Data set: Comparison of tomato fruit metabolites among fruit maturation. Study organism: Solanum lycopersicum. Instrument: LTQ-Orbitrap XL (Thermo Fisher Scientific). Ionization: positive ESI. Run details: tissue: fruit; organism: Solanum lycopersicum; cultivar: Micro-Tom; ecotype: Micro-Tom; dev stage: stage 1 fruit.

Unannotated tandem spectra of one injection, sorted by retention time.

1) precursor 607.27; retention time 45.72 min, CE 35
BEGIN PEAKS
{606.89, 100}
END PEAKS

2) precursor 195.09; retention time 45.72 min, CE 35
BEGIN PEAKS
{176.78, 100}
END PEAKS

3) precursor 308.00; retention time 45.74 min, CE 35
BEGIN PEAKS
{271.98, 100}
END PEAKS

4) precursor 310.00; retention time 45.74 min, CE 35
BEGIN PEAKS
{292.69, 27}
{291.98, 33}
{289.36, 100}
{274.31, 50}
{251.81, 23}
{151.89, 43}
END PEAKS

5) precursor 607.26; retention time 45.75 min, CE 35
BEGIN PEAKS
{606.94, 100}
END PEAKS

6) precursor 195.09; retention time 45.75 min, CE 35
BEGIN PEAKS
{158.87, 100}
END PEAKS

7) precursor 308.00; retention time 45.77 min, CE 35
BEGIN PEAKS
{307.62, 100}
{305.76, 1}
{298.98, 1}
{290.80, 1}
{289.70, 1}
{280.81, 1}
{265.70, 1}
{265.01, 1}
{154.83, 1}
END PEAKS

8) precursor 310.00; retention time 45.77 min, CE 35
BEGIN PEAKS
{293.15, 12}
{291.82, 100}
{291.01, 13}
{282.96, 15}
{273.85, 15}
{263.82, 58}
END PEAKS

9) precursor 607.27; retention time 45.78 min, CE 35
BEGIN PEAKS
{606.86, 100}
END PEAKS

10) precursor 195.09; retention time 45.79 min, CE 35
BEGIN PEAKS
{194.62, 100}
END PEAKS

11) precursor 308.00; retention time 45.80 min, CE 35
BEGIN PEAKS
{290.88, 69}
{289.92, 100}
{281.69, 16}
{279.78, 28}
{272.72, 15}
{271.79, 48}
{266.71, 53}
{261.84, 6}
{218.83, 12}
END PEAKS

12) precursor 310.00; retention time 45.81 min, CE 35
BEGIN PEAKS
{292.73, 62}
{291.89, 97}
{291.02, 21}
{282.83, 100}
{279.77, 7}
{267.75, 34}
{264.79, 5}
END PEAKS

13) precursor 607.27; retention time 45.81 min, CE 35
BEGIN PEAKS
{606.86, 100}
END PEAKS

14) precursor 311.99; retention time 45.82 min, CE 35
BEGIN PEAKS
{303.86, 18}
{293.83, 100}
{273.22, 18}
{270.88, 13}
{270.09, 44}
{253.73, 21}
{195.81, 10}
END PEAKS

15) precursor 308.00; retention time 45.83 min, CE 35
BEGIN PEAKS
{306.20, 5}
{301.68, 46}
{299.02, 8}
{290.72, 100}
{289.70, 37}
{288.78, 37}
{272.86, 7}
{265.89, 15}
{247.83, 5}
{180.86, 11}
END PEAKS

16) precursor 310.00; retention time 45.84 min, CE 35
BEGIN PEAKS
{306.84, 9}
{293.08, 54}
{292.29, 21}
{290.90, 39}
{288.91, 100}
{283.19, 6}
{281.75, 56}
{249.74, 11}
{246.97, 26}
{224.26, 20}
{220.81, 6}
END PEAKS

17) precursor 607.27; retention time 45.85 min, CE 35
BEGIN PEAKS
{606.86, 100}
END PEAKS

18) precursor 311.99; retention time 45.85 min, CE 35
BEGIN PEAKS
{293.80, 100}
{291.32, 19}
{288.23, 4}
{265.79, 7}
{202.15, 4}
END PEAKS

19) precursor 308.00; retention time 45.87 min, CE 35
BEGIN PEAKS
{307.62, 100}
{290.74, 1}
{289.91, 1}
{280.71, 1}
{276.90, 1}
{265.94, 1}
{208.84, 1}
END PEAKS

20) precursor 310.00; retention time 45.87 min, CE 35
BEGIN PEAKS
{292.75, 100}
{267.30, 86}
{227.76, 14}
END PEAKS

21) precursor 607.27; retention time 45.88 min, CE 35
BEGIN PEAKS
{606.91, 100}
END PEAKS

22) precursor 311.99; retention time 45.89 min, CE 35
BEGIN PEAKS
{296.96, 25}
{293.74, 100}
{291.17, 12}
{271.11, 4}
{267.86, 10}
{266.80, 9}
{251.89, 6}
{197.06, 7}
{194.96, 5}
END PEAKS

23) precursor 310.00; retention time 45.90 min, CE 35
BEGIN PEAKS
{292.69, 37}
{291.73, 100}
{282.79, 9}
{281.84, 5}
{279.73, 5}
{268.70, 26}
{263.78, 29}
{220.05, 5}
{209.01, 22}
{168.92, 5}
END PEAKS

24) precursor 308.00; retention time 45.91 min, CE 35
BEGIN PEAKS
{287.35, 33}
{279.80, 100}
{273.10, 33}
{244.30, 41}
END PEAKS

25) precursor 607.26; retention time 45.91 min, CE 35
BEGIN PEAKS
{606.91, 100}
END PEAKS

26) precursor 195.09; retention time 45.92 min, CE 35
BEGIN PEAKS
{194.65, 100}
END PEAKS

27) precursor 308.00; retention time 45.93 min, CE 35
BEGIN PEAKS
{298.86, 21}
{290.70, 100}
{289.76, 81}
{284.69, 27}
{254.81, 9}
{249.97, 5}
{233.89, 7}
{192.86, 14}
END PEAKS

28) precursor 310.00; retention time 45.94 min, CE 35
BEGIN PEAKS
{307.97, 24}
{291.74, 100}
{289.69, 17}
{283.90, 10}
{281.20, 65}
{274.17, 18}
{268.80, 7}
{263.90, 56}
{203.87, 56}
END PEAKS

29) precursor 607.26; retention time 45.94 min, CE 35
BEGIN PEAKS
{606.94, 100}
END PEAKS

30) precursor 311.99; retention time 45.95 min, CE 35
BEGIN PEAKS
{303.07, 12}
{294.85, 76}
{293.74, 100}
{290.85, 9}
{270.89, 9}
{270.00, 13}
{265.74, 30}
{253.90, 12}
{108.91, 6}
{107.02, 3}
END PEAKS

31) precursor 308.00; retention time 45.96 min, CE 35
BEGIN PEAKS
{293.85, 11}
{290.70, 48}
{289.72, 100}
{280.76, 13}
{272.96, 38}
{271.10, 6}
{265.73, 85}
{261.89, 25}
END PEAKS

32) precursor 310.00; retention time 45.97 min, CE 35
BEGIN PEAKS
{300.32, 71}
{292.85, 100}
{291.78, 89}
{266.14, 40}
{263.86, 12}
{249.76, 14}
END PEAKS

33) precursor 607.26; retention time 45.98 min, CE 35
BEGIN PEAKS
{606.95, 100}
END PEAKS

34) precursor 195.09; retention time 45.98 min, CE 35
BEGIN PEAKS
{176.79, 100}
{166.87, 29}
END PEAKS

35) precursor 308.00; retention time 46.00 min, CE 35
BEGIN PEAKS
{291.90, 6}
{290.76, 100}
{287.76, 6}
{280.78, 20}
{272.73, 25}
{271.89, 36}
{266.77, 49}
{195.96, 6}
{168.82, 12}
{160.90, 23}
END PEAKS

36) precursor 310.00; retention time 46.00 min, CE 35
BEGIN PEAKS
{307.87, 22}
{292.70, 100}
{292.02, 83}
{281.72, 29}
{280.26, 20}
{263.79, 23}
{251.92, 74}
END PEAKS

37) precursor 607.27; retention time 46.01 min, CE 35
BEGIN PEAKS
{606.94, 100}
END PEAKS

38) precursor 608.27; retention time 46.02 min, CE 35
BEGIN PEAKS
{608.75, 100}
END PEAKS

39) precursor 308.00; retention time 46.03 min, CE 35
BEGIN PEAKS
{290.82, 100}
{289.90, 67}
{289.04, 9}
{272.83, 45}
{271.77, 6}
{234.89, 14}
{169.91, 9}
END PEAKS

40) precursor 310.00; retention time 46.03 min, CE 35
BEGIN PEAKS
{292.82, 10}
{291.78, 100}
{283.33, 5}
{282.71, 9}
{281.76, 25}
{267.73, 35}
{263.74, 15}
{155.84, 3}
END PEAKS
